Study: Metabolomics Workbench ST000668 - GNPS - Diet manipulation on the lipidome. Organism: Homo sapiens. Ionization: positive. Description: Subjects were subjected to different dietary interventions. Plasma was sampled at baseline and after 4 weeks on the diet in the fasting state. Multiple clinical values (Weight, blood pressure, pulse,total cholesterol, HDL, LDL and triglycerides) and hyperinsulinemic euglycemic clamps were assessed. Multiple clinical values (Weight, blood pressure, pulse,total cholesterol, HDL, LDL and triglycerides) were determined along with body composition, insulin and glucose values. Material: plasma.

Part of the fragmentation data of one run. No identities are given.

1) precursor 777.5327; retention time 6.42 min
184.072 = 19% | 758.567 = 100% | 759.570 = 46% | 762.579 = 7% | 767.574 = 6%

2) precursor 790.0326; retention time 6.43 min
184.072 = 12% | 649.515 = 12% | 784.574 = 100% | 785.581 = 5%

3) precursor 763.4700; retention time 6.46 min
184.072 = 8% | 185.075 = 4% | 186.077 = 5% | 313.273 = 8% | 599.501 = 100% | 740.519 = 87%

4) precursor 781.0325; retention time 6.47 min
184.072 = 57% | 185.075 = 7% | 575.500 = 8% | 597.481 = 25% | 598.485 = 16% | 599.497 = 51% | 721.473 = 23% | 722.480 = 20% | 740.519 = 46% | 758.565 = 33% | 759.570 = 34% | 760.572 = 20% | 762.579 = 8% | 763.582 = 100%

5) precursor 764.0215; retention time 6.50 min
184.073 = 11% | 185.076 = 3% | 359.257 = 5% | 361.271 = 5% | 385.273 = 4% | 390.275 = 3% | 575.501 = 19% | 579.533 = 14% | 607.506 = 6% | 623.502 = 12% | 716.520 = 16% | 748.557 = 100%

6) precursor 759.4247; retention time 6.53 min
124.999 = 7% | 184.072 = 100% | 184.960 = 6% | 185.075 = 27% | 757.140 = 16%

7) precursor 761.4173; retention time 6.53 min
184.073 = 100% | 185.076 = 26% | 186.077 = 11% | 759.570 = 35%

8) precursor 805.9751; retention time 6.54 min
184.073 = 66% | 185.075 = 8% | 783.570 = 100% | 784.581 = 4% | 785.580 = 3%

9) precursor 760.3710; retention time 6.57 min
125.000 = 3% | 184.073 = 100% | 185.076 = 42% | 186.077 = 17% | 758.139 = 8%

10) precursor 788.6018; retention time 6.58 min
124.999 = 2% | 184.073 = 60% | 185.075 = 6% | 186.077 = 5% | 784.580 = 49% | 788.594 = 100%

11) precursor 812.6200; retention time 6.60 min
184.072 = 23% | 185.075 = 3% | 649.516 = 5% | 788.594 = 6% | 790.571 = 100%

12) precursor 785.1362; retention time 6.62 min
124.999 = 6% | 184.073 = 100% | 185.075 = 17% | 746.564 = 7% | 783.068 = 7%

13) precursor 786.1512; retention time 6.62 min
184.073 = 100% | 185.076 = 20% | 186.077 = 4%

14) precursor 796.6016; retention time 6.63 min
184.073 = 100% | 784.581 = 6% | 785.584 = 6% | 786.586 = 7% | 792.588 = 59% | 794.032 = 3%

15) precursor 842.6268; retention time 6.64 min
184.072 = 24% | 624.501 = 5% | 748.492 = 6% | 784.583 = 76% | 796.582 = 9% | 807.570 = 100% | 808.583 = 7% | 842.632 = 17%

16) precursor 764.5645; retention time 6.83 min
124.999 = 3% | 184.073 = 100% | 185.075 = 3% | 760.583 = 38%

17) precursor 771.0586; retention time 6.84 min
184.073 = 64% | 185.075 = 5% | 760.583 = 8% | 768.587 = 100%

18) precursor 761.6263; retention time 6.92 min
124.999 = 6% | 184.072 = 100% | 184.959 = 5% | 185.075 = 29% | 758.565 = 3% | 759.148 = 15%

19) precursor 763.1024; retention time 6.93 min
124.999 = 3% | 184.073 = 100% | 185.076 = 26% | 186.077 = 11% | 761.585 = 25%

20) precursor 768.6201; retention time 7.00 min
184.073 = 36% | 341.304 = 8% | 627.532 = 100% | 748.582 = 13%

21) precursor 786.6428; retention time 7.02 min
124.999 = 6% | 184.072 = 100% | 184.862 = 4% | 184.959 = 7% | 185.065 = 6% | 185.166 = 5% | 524.368 = 5% | 784.080 = 20%

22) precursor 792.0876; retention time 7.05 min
184.073 = 100% | 651.529 = 15% | 760.582 = 91%

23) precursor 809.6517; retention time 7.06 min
184.073 = 34% | 626.518 = 2% | 653.547 = 1% | 750.510 = 2% | 786.597 = 3% | 794.604 = 22% | 809.644 = 100%

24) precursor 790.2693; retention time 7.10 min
184.072 = 100% | 185.076 = 41% | 186.077 = 34% | 187.080 = 7% | 786.598 = 4% | 788.605 = 6%

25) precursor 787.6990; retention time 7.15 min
125.000 = 6% | 184.073 = 100% | 184.960 = 5% | 185.075 = 31% | 785.080 = 18%

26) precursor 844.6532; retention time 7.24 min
184.072 = 11% | 786.599 = 100% | 844.648 = 22%

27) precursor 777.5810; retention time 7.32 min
184.072 = 25% | 185.076 = 7% | 186.077 = 4% | 294.315 = 3% | 307.298 = 5% | 385.272 = 100% | 386.276 = 61% | 392.291 = 48% | 393.295 = 22% | 508.283 = 5% | 509.284 = 4% | 635.536 = 17% | 636.541 = 27% | 759.544 = 4%

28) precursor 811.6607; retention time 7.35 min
184.073 = 100% | 185.076 = 9% | 796.615 = 15% | 800.613 = 37% | 809.010 = 4%

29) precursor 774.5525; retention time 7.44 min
184.072 = 100% | 185.075 = 3% | 629.547 = 4% | 770.601 = 99%

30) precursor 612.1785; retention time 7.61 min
239.094 = 8% | 299.060 = 6% | 311.256 = 16% | 313.271 = 36% | 314.276 = 6% | 337.272 = 31% | 339.288 = 22% | 355.068 = 28% | 357.068 = 13% | 575.500 = 100% | 577.507 = 19% | 610.180 = 72% | 610.537 = 45% | 612.179 = 47%

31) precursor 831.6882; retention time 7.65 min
184.072 = 41% | 663.449 = 7% | 773.637 = 9% | 774.585 = 5% | 774.650 = 100% | 831.690 = 67%

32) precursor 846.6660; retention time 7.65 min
184.072 = 21% | 773.638 = 5% | 774.649 = 18% | 788.614 = 100% | 831.691 = 36%

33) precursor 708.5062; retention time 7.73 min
337.273 = 11% | 339.288 = 13% | 383.139 = 3% | 439.200 = 10% | 495.263 = 34% | 551.326 = 34% | 601.516 = 44% | 607.389 = 42% | 619.526 = 9% | 636.552 = 22% | 663.449 = 100% | 708.508 = 61%

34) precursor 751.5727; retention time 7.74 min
88.112 = 4% | 337.272 = 4% | 339.289 = 5% | 439.200 = 7% | 495.262 = 32% | 551.326 = 34% | 601.516 = 25% | 607.389 = 48% | 619.525 = 5% | 636.553 = 14% | 663.451 = 100% | 708.508 = 94%

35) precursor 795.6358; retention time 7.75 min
184.072 = 5% | 495.264 = 3% | 551.325 = 3% | 590.568 = 1% | 601.517 = 2% | 607.386 = 5% | 612.566 = 10% | 619.526 = 1% | 636.559 = 1% | 663.450 = 12% | 708.509 = 10% | 736.556 = 18% | 751.554 = 16% | 795.626 = 100%

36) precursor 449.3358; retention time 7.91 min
59.063 = 100% | 149.021 = 38% | 167.035 = 11% | 209.079 = 7% | 279.155 = 3% | 383.328 = 88% | 391.281 = 21% | 436.332 = 8% | 436.347 = 7% | 449.335 = 8%

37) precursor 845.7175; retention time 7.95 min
184.072 = 29% | 750.575 = 6% | 787.596 = 5% | 787.666 = 57% | 809.646 = 25% | 813.681 = 7% | 824.650 = 100% | 835.663 = 9% | 845.718 = 9%

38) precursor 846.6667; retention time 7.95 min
184.073 = 35% | 787.597 = 13% | 787.665 = 100% | 788.667 = 71% | 809.646 = 14% | 813.683 = 5% | 824.650 = 64% | 835.660 = 7%

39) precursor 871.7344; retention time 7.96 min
184.072 = 30% | 787.661 = 31% | 788.613 = 14% | 788.665 = 31% | 809.645 = 4% | 813.681 = 100% | 824.647 = 16% | 845.716 = 3% | 846.634 = 26% | 846.716 = 4% | 871.734 = 16%

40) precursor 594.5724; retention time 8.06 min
133.084 = 5% | 151.094 = 84% | 236.232 = 19% | 236.248 = 19% | 264.266 = 7% | 449.336 = 72% | 546.540 = 69% | 576.565 = 100%

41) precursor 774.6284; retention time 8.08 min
184.073 = 29% | 185.075 = 1% | 359.028 = 2% | 429.087 = 3% | 546.548 = 1% | 576.570 = 3% | 580.534 = 2% | 684.200 = 11% | 721.503 = 5% | 721.577 = 2% | 774.635 = 100%

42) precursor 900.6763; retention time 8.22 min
184.072 = 12% | 827.696 = 5% | 850.667 = 100% | 900.678 = 19%

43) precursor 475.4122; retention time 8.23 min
107.053 = 44% | 149.061 = 100% | 163.112 = 51% | 167.067 = 31% | 167.075 = 14% | 363.157 = 21% | 419.358 = 23% | 475.406 = 12%

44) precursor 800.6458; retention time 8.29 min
184.072 = 28% | 185.076 = 1% | 553.458 = 21% | 620.630 = 1% | 638.641 = 1% | 782.669 = 3% | 800.655 = 100%

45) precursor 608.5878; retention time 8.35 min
236.236 = 35% | 250.252 = 15% | 254.246 = 5% | 264.267 = 4% | 572.574 = 10% | 590.584 = 100% | 608.596 = 25%

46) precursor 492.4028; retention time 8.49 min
60.082 = 4% | 102.129 = 27% | 251.048 = 6% | 301.138 = 11% | 413.262 = 100% | 478.378 = 13% | 478.403 = 19%

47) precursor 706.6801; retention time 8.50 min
59.063 = 25% | 264.268 = 7% | 604.597 = 4% | 612.599 = 4% | 630.616 = 44% | 644.594 = 10% | 648.628 = 10% | 663.454 = 8% | 670.610 = 100% | 680.667 = 46% | 706.681 = 74%

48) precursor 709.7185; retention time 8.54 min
264.267 = 5% | 277.216 = 4% | 295.226 = 9% | 369.350 = 100% | 515.409 = 3% | 604.601 = 13% | 630.615 = 14% | 645.538 = 9% | 645.594 = 35% | 663.567 = 7% | 698.606 = 46% | 709.711 = 6%

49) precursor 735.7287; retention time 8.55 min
301.213 = 4% | 319.225 = 7% | 369.350 = 100% | 604.606 = 10% | 630.619 = 11% | 645.548 = 6% | 645.592 = 18% | 663.571 = 5% | 687.569 = 7% | 698.605 = 27% | 709.708 = 12% | 722.498 = 8% | 722.602 = 24% | 735.727 = 13%

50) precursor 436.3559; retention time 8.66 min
149.023 = 100% | 167.033 = 19% | 191.069 = 5% | 209.080 = 6% | 279.159 = 12% | 391.283 = 58%

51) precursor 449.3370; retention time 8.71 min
59.062 = 92% | 149.023 = 100% | 167.032 = 20% | 191.069 = 9% | 209.082 = 6% | 279.160 = 9% | 301.139 = 7% | 391.284 = 32% | 413.264 = 75% | 449.334 = 11%

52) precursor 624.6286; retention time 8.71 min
149.023 = 39% | 167.034 = 11% | 191.070 = 11% | 209.080 = 11% | 279.161 = 15% | 284.296 = 6% | 301.138 = 11% | 391.284 = 24% | 413.264 = 100% | 449.338 = 19% | 478.385 = 30% | 606.610 = 22% | 606.632 = 5% | 624.635 = 79%

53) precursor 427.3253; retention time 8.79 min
135.119 = 20% | 147.119 = 23% | 149.022 = 100% | 177.044 = 32% | 195.018 = 76% | 195.051 = 31% | 215.184 = 10% | 219.055 = 53% | 219.081 = 10% | 237.062 = 17% | 237.099 = 17% | 237.124 = 8% | 279.098 = 40% | 369.349 = 68%

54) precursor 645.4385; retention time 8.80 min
149.019 = 7% | 195.013 = 11% | 195.057 = 7% | 219.053 = 8% | 250.252 = 20% | 252.264 = 10% | 264.268 = 60% | 279.088 = 10% | 279.108 = 8% | 282.281 = 6% | 369.352 = 25% | 427.220 = 12% | 618.614 = 85% | 645.442 = 100%

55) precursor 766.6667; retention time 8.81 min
88.113 = 11% | 335.219 = 5% | 369.349 = 17% | 618.620 = 4% | 645.442 = 12% | 703.559 = 100% | 705.497 = 4% | 722.606 = 4% | 739.630 = 93% | 766.666 = 28%

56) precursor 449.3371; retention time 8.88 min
59.063 = 100% | 149.022 = 25% | 167.032 = 5% | 301.136 = 8% | 391.281 = 9% | 391.304 = 6% | 413.265 = 87% | 436.337 = 14% | 449.336 = 12%

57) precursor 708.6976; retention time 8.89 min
59.063 = 16% | 632.632 = 21% | 650.642 = 4% | 672.623 = 100% | 701.543 = 18% | 708.694 = 55%

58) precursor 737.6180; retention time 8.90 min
59.061 = 9% | 88.112 = 23% | 264.268 = 3% | 369.346 = 3% | 614.617 = 4% | 632.630 = 30% | 650.640 = 8% | 672.623 = 100% | 701.544 = 20% | 707.500 = 4% | 708.694 = 66% | 724.622 = 11% | 724.723 = 4% | 737.612 = 35%

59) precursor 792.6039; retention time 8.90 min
184.072 = 30% | 632.629 = 9% | 672.621 = 24% | 701.548 = 6% | 708.693 = 20% | 724.622 = 4% | 737.613 = 13% | 737.744 = 20% | 758.566 = 100% | 792.602 = 14%

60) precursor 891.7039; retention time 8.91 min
184.072 = 31% | 672.625 = 7% | 708.696 = 8% | 737.617 = 5% | 737.745 = 7% | 758.567 = 34% | 792.599 = 11% | 829.711 = 100% | 891.702 = 64%

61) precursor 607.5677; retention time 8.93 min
143.015 = 19% | 149.023 = 100% | 165.085 = 16% | 167.034 = 23% | 191.076 = 12% | 209.083 = 18% | 279.154 = 10% | 329.208 = 7% | 391.286 = 68% | 429.370 = 16% | 478.391 = 81% | 515.407 = 65% | 532.425 = 9% | 607.565 = 39%

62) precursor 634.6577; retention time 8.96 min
252.269 = 5% | 264.267 = 22% | 265.270 = 31% | 266.277 = 15% | 268.298 = 70% | 283.281 = 4% | 284.286 = 3% | 286.309 = 13% | 340.355 = 10% | 366.369 = 4% | 590.622 = 25% | 608.630 = 100% | 616.634 = 44% | 632.659 = 3%

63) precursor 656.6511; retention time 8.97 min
264.267 = 7% | 265.271 = 8% | 266.279 = 5% | 268.298 = 16% | 590.617 = 6% | 608.630 = 19% | 616.636 = 17% | 634.641 = 97% | 656.648 = 100%

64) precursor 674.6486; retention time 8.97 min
268.300 = 4% | 590.620 = 3% | 608.632 = 10% | 616.637 = 8% | 634.644 = 39% | 656.648 = 100%

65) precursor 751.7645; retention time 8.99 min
88.113 = 4% | 102.128 = 20% | 264.266 = 17% | 580.535 = 13% | 614.616 = 6% | 632.631 = 100% | 634.638 = 7% | 650.639 = 34% | 656.651 = 12% | 674.628 = 61% | 695.699 = 6% | 710.379 = 9% | 745.619 = 50% | 751.760 = 50%

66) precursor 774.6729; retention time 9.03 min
88.112 = 5% | 184.072 = 22% | 301.215 = 7% | 367.334 = 5% | 369.350 = 100% | 492.404 = 4% | 669.558 = 31% | 704.581 = 31% | 704.653 = 8%

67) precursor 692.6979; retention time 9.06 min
632.631 = 14% | 672.624 = 88% | 686.552 = 8% | 686.639 = 100% | 692.700 = 5%

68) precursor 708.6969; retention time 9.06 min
59.063 = 30% | 264.268 = 6% | 265.270 = 4% | 311.220 = 5% | 369.349 = 42% | 632.629 = 13% | 633.636 = 17% | 651.643 = 6% | 672.624 = 81% | 686.561 = 13% | 686.637 = 100% | 692.696 = 7% | 696.589 = 16% | 708.694 = 81%

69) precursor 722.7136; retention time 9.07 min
59.062 = 38% | 278.283 = 12% | 369.350 = 36% | 632.632 = 22% | 633.636 = 15% | 646.649 = 56% | 664.659 = 19% | 672.623 = 72% | 686.637 = 74% | 696.588 = 13% | 708.696 = 100% | 709.549 = 72% | 709.695 = 57% | 722.711 = 96%

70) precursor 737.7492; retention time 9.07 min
88.113 = 56% | 264.267 = 8% | 369.350 = 18% | 632.630 = 21% | 646.645 = 29% | 664.659 = 13% | 672.624 = 36% | 686.637 = 47% | 708.690 = 64% | 709.550 = 45% | 709.701 = 41% | 722.621 = 19% | 722.708 = 94% | 737.745 = 100%

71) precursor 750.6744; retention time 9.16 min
88.113 = 7% | 317.207 = 4% | 367.331 = 4% | 369.350 = 15% | 468.411 = 3% | 645.563 = 11% | 645.629 = 4% | 685.426 = 3% | 685.548 = 100% | 709.378 = 10% | 721.483 = 13% | 721.618 = 40% | 721.749 = 6%

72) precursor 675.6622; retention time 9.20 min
360.353 = 26% | 369.352 = 6% | 640.627 = 100% | 671.577 = 5% | 675.664 = 15%

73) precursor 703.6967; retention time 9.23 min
184.072 = 3% | 319.222 = 3% | 369.349 = 17% | 640.625 = 90% | 671.573 = 4% | 687.565 = 43% | 688.570 = 40% | 703.693 = 100%

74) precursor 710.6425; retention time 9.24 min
184.072 = 4% | 369.350 = 31% | 640.625 = 66% | 687.566 = 37% | 688.566 = 31% | 688.645 = 4% | 692.626 = 4% | 703.564 = 12% | 703.691 = 100% | 710.636 = 32%

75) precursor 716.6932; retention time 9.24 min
59.063 = 70% | 367.335 = 4% | 369.349 = 40% | 411.343 = 3% | 640.622 = 58% | 675.584 = 3% | 687.563 = 35% | 688.567 = 29% | 692.623 = 4% | 703.534 = 4% | 703.564 = 9% | 703.689 = 100% | 710.633 = 37% | 716.687 = 63%

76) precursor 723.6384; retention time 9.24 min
59.062 = 45% | 369.350 = 47% | 370.348 = 4% | 411.340 = 5% | 640.625 = 58% | 647.646 = 5% | 687.563 = 38% | 688.568 = 38% | 692.624 = 5% | 703.576 = 8% | 703.692 = 98% | 710.638 = 53% | 716.690 = 100% | 723.631 = 73%

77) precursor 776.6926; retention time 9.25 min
88.113 = 38% | 369.350 = 58% | 370.351 = 19% | 640.624 = 12% | 688.567 = 9% | 703.695 = 24% | 716.692 = 15% | 723.638 = 18% | 734.640 = 100% | 735.558 = 25% | 735.645 = 86% | 771.580 = 44% | 771.633 = 9% | 776.686 = 54%

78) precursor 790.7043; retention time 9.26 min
184.073 = 16% | 369.350 = 59% | 370.353 = 16% | 640.626 = 20% | 703.692 = 15% | 711.556 = 14% | 716.688 = 29% | 723.643 = 21% | 734.640 = 100% | 735.568 = 25% | 735.643 = 73% | 771.580 = 56% | 776.690 = 93% | 790.697 = 14%

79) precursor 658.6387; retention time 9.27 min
360.351 = 24% | 369.350 = 30% | 640.626 = 100% | 643.634 = 25%

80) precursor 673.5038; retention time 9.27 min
360.351 = 20% | 369.350 = 18% | 370.353 = 6% | 371.357 = 4% | 638.614 = 6% | 640.626 = 100% | 643.635 = 12%

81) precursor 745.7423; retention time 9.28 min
88.113 = 19% | 303.231 = 5% | 360.349 = 5% | 361.353 = 5% | 367.335 = 6% | 369.350 = 100% | 641.627 = 72% | 671.573 = 21% | 706.609 = 10% | 745.743 = 12%

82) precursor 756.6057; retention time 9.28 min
184.071 = 5% | 303.235 = 5% | 355.252 = 8% | 360.350 = 4% | 361.354 = 7% | 367.335 = 8% | 369.349 = 100% | 641.629 = 93% | 671.573 = 29% | 696.580 = 17% | 706.607 = 14% | 745.586 = 5% | 745.737 = 34% | 756.602 = 65%

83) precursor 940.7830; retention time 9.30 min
573.486 = 13% | 575.502 = 10% | 577.516 = 19% | 599.499 = 21% | 601.515 = 12% | 603.528 = 10% | 623.501 = 8% | 855.740 = 80% | 883.760 = 32% | 890.773 = 22% | 905.752 = 85% | 918.720 = 26% | 918.804 = 82% | 940.790 = 100%

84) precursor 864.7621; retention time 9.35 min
293.209 = 3% | 311.222 = 6% | 369.351 = 65% | 551.501 = 8% | 573.487 = 14% | 575.502 = 4% | 577.511 = 5% | 581.538 = 4% | 591.491 = 4% | 664.645 = 9% | 696.592 = 100% | 829.722 = 24% | 864.757 = 51%

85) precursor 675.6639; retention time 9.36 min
360.350 = 50% | 638.578 = 3% | 640.624 = 100% | 641.686 = 4% | 641.910 = 4% | 642.068 = 3% | 642.278 = 12% | 642.475 = 4% | 647.574 = 3% | 658.636 = 7% | 675.661 = 23%

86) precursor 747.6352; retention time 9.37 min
59.062 = 4% | 343.223 = 3% | 370.354 = 4% | 640.629 = 3% | 680.618 = 100% | 711.564 = 41% | 711.642 = 8% | 747.634 = 10%

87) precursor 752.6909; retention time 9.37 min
88.113 = 10% | 369.353 = 5% | 370.356 = 4% | 640.619 = 4% | 680.618 = 100% | 711.565 = 43% | 711.644 = 10% | 747.633 = 16% | 752.688 = 16%

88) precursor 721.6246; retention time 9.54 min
59.062 = 19% | 295.223 = 3% | 329.217 = 5% | 369.349 = 17% | 383.331 = 12% | 439.377 = 17% | 467.407 = 6% | 495.436 = 7% | 515.408 = 11% | 551.500 = 6% | 708.624 = 20% | 712.567 = 7% | 712.640 = 25% | 721.620 = 100%

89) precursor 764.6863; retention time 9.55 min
369.349 = 6% | 439.376 = 7% | 465.392 = 6% | 467.407 = 9% | 493.420 = 8% | 515.409 = 5% | 519.438 = 7% | 547.468 = 8% | 575.499 = 7% | 708.629 = 8% | 712.642 = 16% | 721.481 = 12% | 721.619 = 100% | 764.677 = 75%

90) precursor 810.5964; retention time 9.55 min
184.072 = 20% | 465.391 = 4% | 467.408 = 6% | 491.405 = 4% | 493.422 = 7% | 519.439 = 4% | 547.470 = 6% | 575.497 = 5% | 712.642 = 6% | 721.478 = 4% | 721.621 = 36% | 764.587 = 14% | 764.674 = 48% | 810.592 = 100%

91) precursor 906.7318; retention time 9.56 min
184.072 = 14% | 519.441 = 4% | 543.439 = 4% | 551.501 = 4% | 565.482 = 11% | 577.515 = 7% | 591.496 = 12% | 597.490 = 5% | 721.620 = 8% | 764.676 = 10% | 810.594 = 54% | 847.698 = 9% | 864.707 = 87% | 906.728 = 100%
